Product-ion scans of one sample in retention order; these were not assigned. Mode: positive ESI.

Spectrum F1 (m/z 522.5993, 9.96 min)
mz,intensity
520.585,6
522.601,100

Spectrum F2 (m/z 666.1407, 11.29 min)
mz,intensity
115.964,94
117.093,58
371.246,49
389.251,61
409.266,51
438.298,47
438.787,48
447.297,82
495.274,71
505.334,100
551.333,57
563.387,48
564.384,45
607.392,72
621.411,52

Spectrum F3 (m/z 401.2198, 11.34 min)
mz,intensity
115.963,28
116.970,12
117.960,13
126.969,5
133.975,12
147.118,32
191.145,21
208.038,7
246.090,6
248.072,21
250.069,7
258.066,5
264.102,33
266.094,10
271.109,15
278.082,5
324.652,20
325.149,5
328.036,6
344.667,13
345.167,7
345.662,7
352.680,100
353.183,55
353.681,52
354.181,17
354.682,7
399.310,29

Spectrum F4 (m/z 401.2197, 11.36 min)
mz,intensity
115.965,33
116.971,21
117.958,14
118.968,7
133.973,11
147.118,20
149.985,7
191.144,17
192.147,7
208.043,9
210.032,7
248.074,32
250.055,10
264.102,16
266.099,11
271.110,16
278.083,7
291.081,10
325.152,7
328.039,9
329.045,7
344.665,14
352.682,100
353.181,42
353.683,42
354.176,10
354.676,7
399.311,27

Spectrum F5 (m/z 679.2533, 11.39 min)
mz,intensity
337.107,44
338.110,8
365.138,100
366.141,24
439.202,6
495.269,28
496.273,7
551.333,27
552.335,11
607.392,26
608.398,11
663.456,20
664.462,8

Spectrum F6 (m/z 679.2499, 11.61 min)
mz,intensity
337.106,57
338.109,12
365.138,100
366.143,19

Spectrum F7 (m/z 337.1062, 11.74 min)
mz,intensity
115.965,9
116.973,4
133.973,5
335.183,12
337.107,100

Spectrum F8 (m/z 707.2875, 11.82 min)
mz,intensity
365.138,100
366.142,20

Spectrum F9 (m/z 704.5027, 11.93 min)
mz,intensity
365.136,100
366.138,15
380.252,6
389.247,5
438.291,5
467.306,5
467.810,6
563.390,5

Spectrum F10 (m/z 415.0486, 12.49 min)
mz,intensity
105.034,38
149.060,100
150.063,14
168.994,11
195.013,12
212.987,16
230.995,6
239.001,27
248.900,5
265.017,11
283.026,29
284.029,6

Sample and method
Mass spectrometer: maXis
Study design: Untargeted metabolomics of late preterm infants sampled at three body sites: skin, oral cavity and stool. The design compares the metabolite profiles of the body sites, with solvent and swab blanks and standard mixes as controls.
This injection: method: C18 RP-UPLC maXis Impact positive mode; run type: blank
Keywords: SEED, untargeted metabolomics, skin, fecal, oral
